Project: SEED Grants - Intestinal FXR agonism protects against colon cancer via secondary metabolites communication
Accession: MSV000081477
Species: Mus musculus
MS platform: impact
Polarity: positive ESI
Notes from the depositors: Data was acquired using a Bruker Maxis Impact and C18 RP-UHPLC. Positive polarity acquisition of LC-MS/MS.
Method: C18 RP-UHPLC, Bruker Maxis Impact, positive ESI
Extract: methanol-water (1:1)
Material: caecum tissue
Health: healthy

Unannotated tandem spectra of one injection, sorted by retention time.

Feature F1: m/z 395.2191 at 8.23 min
116.982 / 20
131.002 / 18
143.001 / 23
145.016 / 15
148.962 / 18
153.019 / 16
156.977 / 26
157.015 / 14
158.995 / 18
161.011 / 14
170.994 / 31
173.009 / 24
174.990 / 100
176.984 / 28
177.003 / 35
185.011 / 33
187.027 / 16
189.005 / 74
191.004 / 30
199.025 / 19
203.021 / 28
367.198 / 22

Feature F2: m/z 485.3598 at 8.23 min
98.068 / 1
123.079 / 1
143.080 / 2
150.985 / 1
160.030 / 1
162.019 / 1
166.987 / 1
187.036 / 11
188.041 / 1
189.000 / 2
209.934 / 1
225.039 / 1
236.898 / 1
250.119 / 1
319.261 / 2
330.229 / 1
332.791 / 1
467.328 / 2
468.314 / 2
483.314 / 2
483.390 / 1
485.359 / 100

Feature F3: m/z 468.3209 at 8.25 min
137.095 / 1
151.073 / 1
152.076 / 2
172.049 / 6
173.055 / 6
174.065 / 2
187.038 / 2
190.059 / 2
213.090 / 6
319.261 / 31
320.262 / 5
321.268 / 2
453.291 / 1
468.320 / 100

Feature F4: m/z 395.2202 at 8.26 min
116.972 / 21
116.982 / 20
131.000 / 25
145.016 / 17
148.961 / 21
149.012 / 19
156.980 / 23
158.992 / 19
170.997 / 34
172.993 / 18
173.009 / 28
174.989 / 100
176.988 / 30
177.004 / 28
179.001 / 22
185.009 / 21
189.005 / 90
191.002 / 27
191.018 / 23
199.026 / 22
203.021 / 20
209.083 / 21

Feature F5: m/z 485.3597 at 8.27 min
86.099 / 3
130.051 / 5
162.027 / 5
164.041 / 3
179.069 / 4
184.904 / 3
187.037 / 30
188.039 / 9
189.043 / 3
191.183 / 3
197.119 / 3
205.046 / 6
207.045 / 3
222.114 / 3
245.000 / 3
256.263 / 3
283.263 / 3
325.948 / 3
367.193 / 3
467.309 / 8
483.317 / 8
485.360 / 100

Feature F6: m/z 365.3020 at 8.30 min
102.969 / 7
110.104 / 9
124.077 / 6
131.001 / 6
133.002 / 6
140.988 / 7
151.007 / 6
163.998 / 12
168.977 / 6
170.994 / 13
174.994 / 6
177.025 / 6
183.043 / 10
184.033 / 6
185.008 / 7
189.004 / 11
203.047 / 6
275.923 / 6
295.870 / 6
339.244 / 7
363.160 / 6
365.304 / 100

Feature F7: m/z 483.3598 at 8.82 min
86.097 / 9
104.016 / 4
132.104 / 5
140.108 / 11
172.080 / 15
266.285 / 31
267.287 / 7
281.231 / 7
290.284 / 8
307.243 / 4
324.272 / 100
325.275 / 16
326.270 / 6
334.347 / 8
380.353 / 10
381.361 / 4
437.353 / 8
483.360 / 28

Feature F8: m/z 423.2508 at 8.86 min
116.982 / 28
148.963 / 18
156.982 / 19
157.017 / 26
158.994 / 30
161.012 / 21
167.037 / 32
169.028 / 19
170.994 / 55
173.012 / 28
174.990 / 100
176.987 / 32
181.053 / 25
185.010 / 37
187.026 / 27
189.006 / 73
191.002 / 51
195.068 / 24
199.024 / 33
201.020 / 17
205.016 / 18
395.232 / 29

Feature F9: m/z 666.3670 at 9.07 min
223.053 / 15
271.206 / 13
279.112 / 22
297.119 / 4
335.180 / 15
433.154 / 11
434.158 / 4
453.119 / 12
509.183 / 34
510.178 / 6
565.247 / 22
566.250 / 5
621.310 / 100
622.029 / 10
622.315 / 34
623.311 / 7

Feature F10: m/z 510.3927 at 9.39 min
142.940 / 5
161.074 / 5
161.136 / 5
202.120 / 12
203.130 / 5
216.146 / 5
217.154 / 6
218.153 / 5
230.156 / 15
300.232 / 17
301.247 / 5
312.225 / 6
332.218 / 5
342.206 / 11
354.254 / 9
355.250 / 7
370.244 / 5
386.268 / 100
387.270 / 22
494.359 / 6
495.362 / 6
510.394 / 13

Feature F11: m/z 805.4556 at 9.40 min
195.876 / 5
219.880 / 6
226.170 / 7
264.101 / 6
298.126 / 17
299.137 / 100
300.149 / 9
308.192 / 5
324.813 / 5
356.238 / 6
410.233 / 6
433.247 / 6
444.139 / 7
487.334 / 6
569.253 / 5
582.236 / 6
601.051 / 5
647.786 / 6
763.480 / 6
787.437 / 12
788.442 / 6
790.538 / 6

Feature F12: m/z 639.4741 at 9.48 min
83.046 / 5
116.072 / 6
147.121 / 5
149.133 / 7
175.161 / 5
199.140 / 4
217.188 / 5
225.160 / 4
243.209 / 9
255.285 / 5
256.883 / 5
259.036 / 6
288.240 / 7
303.238 / 4
307.244 / 5
317.239 / 4
383.048 / 5
469.119 / 5
541.512 / 8
636.574 / 5
637.441 / 8
639.472 / 100

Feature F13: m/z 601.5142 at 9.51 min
107.090 / 8
111.060 / 8
119.088 / 7
136.127 / 7
161.129 / 6
177.128 / 7
188.142 / 5
200.164 / 10
207.102 / 6
211.206 / 7
319.262 / 13
328.231 / 8
336.287 / 6
337.253 / 6
354.003 / 6
374.950 / 6
423.248 / 9
441.266 / 7
457.374 / 8
514.156 / 8
599.436 / 5
601.512 / 100

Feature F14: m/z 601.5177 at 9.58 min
107.085 / 5
115.962 / 5
141.064 / 4
161.083 / 4
163.911 / 6
172.122 / 4
176.065 / 7
177.046 / 5
191.179 / 4
241.199 / 5
255.132 / 6
268.047 / 4
279.232 / 6
306.241 / 5
312.141 / 5
319.259 / 9
353.945 / 4
361.337 / 4
403.367 / 7
423.245 / 6
424.255 / 6
601.513 / 100

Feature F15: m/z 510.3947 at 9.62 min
123.077 / 10
138.058 / 10
142.939 / 100
155.041 / 12
160.118 / 11
160.953 / 22
167.146 / 11
173.010 / 12
175.096 / 10
181.066 / 10
218.156 / 12
224.234 / 14
234.226 / 10
260.095 / 10
392.242 / 11
443.309 / 44
444.318 / 12
470.108 / 14
508.425 / 11

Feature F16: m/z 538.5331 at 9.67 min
95.086 / 2
161.126 / 2
165.087 / 2
175.034 / 2
253.274 / 2
254.251 / 2
255.250 / 2
264.267 / 3
270.278 / 3
282.276 / 6
283.291 / 2
300.291 / 8
311.096 / 2
324.908 / 2
335.067 / 2
342.318 / 3
348.217 / 2
419.439 / 2
469.322 / 2
506.487 / 2
524.508 / 2
538.534 / 100

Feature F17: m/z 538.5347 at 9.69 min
101.059 / 2
104.990 / 2
124.083 / 2
142.027 / 4
150.998 / 2
181.917 / 2
182.995 / 2
183.169 / 2
188.091 / 2
240.268 / 2
252.270 / 2
253.019 / 2
270.283 / 4
281.287 / 2
282.279 / 9
284.288 / 5
299.061 / 3
344.327 / 2
407.724 / 2
491.530 / 2
506.492 / 4
538.536 / 100

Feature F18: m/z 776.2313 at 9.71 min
167.057 / 10
223.065 / 37
224.068 / 9
225.044 / 16
281.049 / 14
285.009 / 16
299.062 / 59
300.062 / 12
301.056 / 10
303.019 / 10
341.019 / 9
355.069 / 100
356.071 / 28
357.060 / 13
359.026 / 44
360.030 / 18
361.028 / 8
371.101 / 34
373.083 / 12
429.090 / 14
430.088 / 16
445.124 / 8

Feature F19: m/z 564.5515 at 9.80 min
207.099 / 5
211.063 / 4
282.283 / 11
283.223 / 3
300.301 / 4
309.324 / 9
310.312 / 14
312.325 / 5
352.292 / 6
367.206 / 4
390.047 / 4
532.524 / 4
564.548 / 100

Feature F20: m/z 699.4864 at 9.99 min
150.011 / 9
233.229 / 8
251.238 / 22
287.196 / 10
308.258 / 23
326.267 / 10
355.067 / 15
369.246 / 13
395.290 / 11
413.288 / 10
427.253 / 29
428.253 / 11
457.257 / 10
471.336 / 10
554.457 / 10
578.502 / 12
580.517 / 9
615.525 / 9
651.461 / 9
669.483 / 88
670.492 / 23
699.489 / 100

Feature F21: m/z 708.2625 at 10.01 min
333.064 / 5
335.063 / 4
651.197 / 13
667.236 / 100
667.742 / 7
668.238 / 59
668.752 / 10
669.231 / 59
670.235 / 15
671.210 / 6
685.250 / 8
687.245 / 7
708.261 / 5

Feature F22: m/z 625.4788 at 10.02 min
332.230 / 5
455.986 / 4
477.990 / 5
540.005 / 11
558.015 / 6
622.029 / 100
623.032 / 55
623.464 / 11
625.481 / 23

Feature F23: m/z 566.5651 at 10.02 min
80.048 / 3
204.014 / 2
211.207 / 2
264.267 / 2
282.285 / 2
283.251 / 2
283.281 / 2
289.911 / 2
310.325 / 2
311.312 / 2
438.338 / 2
498.351 / 2
546.502 / 2
548.090 / 2
563.387 / 2
564.462 / 2
564.547 / 8
566.566 / 100

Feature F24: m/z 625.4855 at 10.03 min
233.152 / 4
330.215 / 5
332.229 / 7
393.971 / 5
475.994 / 4
477.986 / 5
540.007 / 17
541.009 / 9
558.021 / 6
622.029 / 100
623.033 / 51
623.465 / 10
625.484 / 42

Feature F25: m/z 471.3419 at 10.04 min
104.993 / 70
123.002 / 6
162.056 / 6
165.013 / 6
183.100 / 6
287.177 / 8
326.171 / 7
331.215 / 7
411.317 / 39
412.323 / 12
427.299 / 7
429.231 / 7
434.256 / 6
455.169 / 6
471.340 / 100

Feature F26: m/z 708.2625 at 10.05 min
122.024 / 5
232.156 / 5
315.062 / 6
333.071 / 10
471.341 / 12
472.345 / 6
473.366 / 6
551.321 / 6
571.270 / 7
579.510 / 5
651.201 / 10
652.210 / 5
653.199 / 6
654.206 / 6
667.233 / 100
668.240 / 31
669.228 / 95
670.247 / 14
671.214 / 8
685.245 / 13
686.253 / 7
687.270 / 5

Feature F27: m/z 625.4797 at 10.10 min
332.232 / 6
477.986 / 5
540.005 / 17
541.010 / 5
558.015 / 6
622.029 / 100
623.032 / 47
623.462 / 8
625.482 / 42

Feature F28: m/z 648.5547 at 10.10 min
170.033 / 38
191.140 / 31
272.984 / 40
313.198 / 52
325.329 / 34
389.249 / 32
438.784 / 31
447.286 / 76
466.292 / 31
488.393 / 35
495.322 / 50
496.818 / 35
505.332 / 67
506.335 / 61
525.859 / 31
563.390 / 65
564.384 / 43
578.514 / 65
579.514 / 50
621.413 / 90
623.444 / 34
645.505 / 100

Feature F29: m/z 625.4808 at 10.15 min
261.146 / 4
332.231 / 5
475.994 / 6
477.988 / 4
540.005 / 10
558.013 / 6
622.029 / 100
623.032 / 47
623.465 / 9
625.481 / 54

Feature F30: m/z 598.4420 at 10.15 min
118.026 / 5
137.043 / 5
145.986 / 5
209.114 / 5
255.166 / 4
283.274 / 4
294.286 / 5
310.990 / 6
312.252 / 7
329.326 / 6
356.217 / 70
357.219 / 19
361.312 / 4
382.101 / 6
431.138 / 5
436.852 / 5
477.370 / 4
504.363 / 5
565.404 / 4
595.488 / 5
596.482 / 5
598.442 / 100
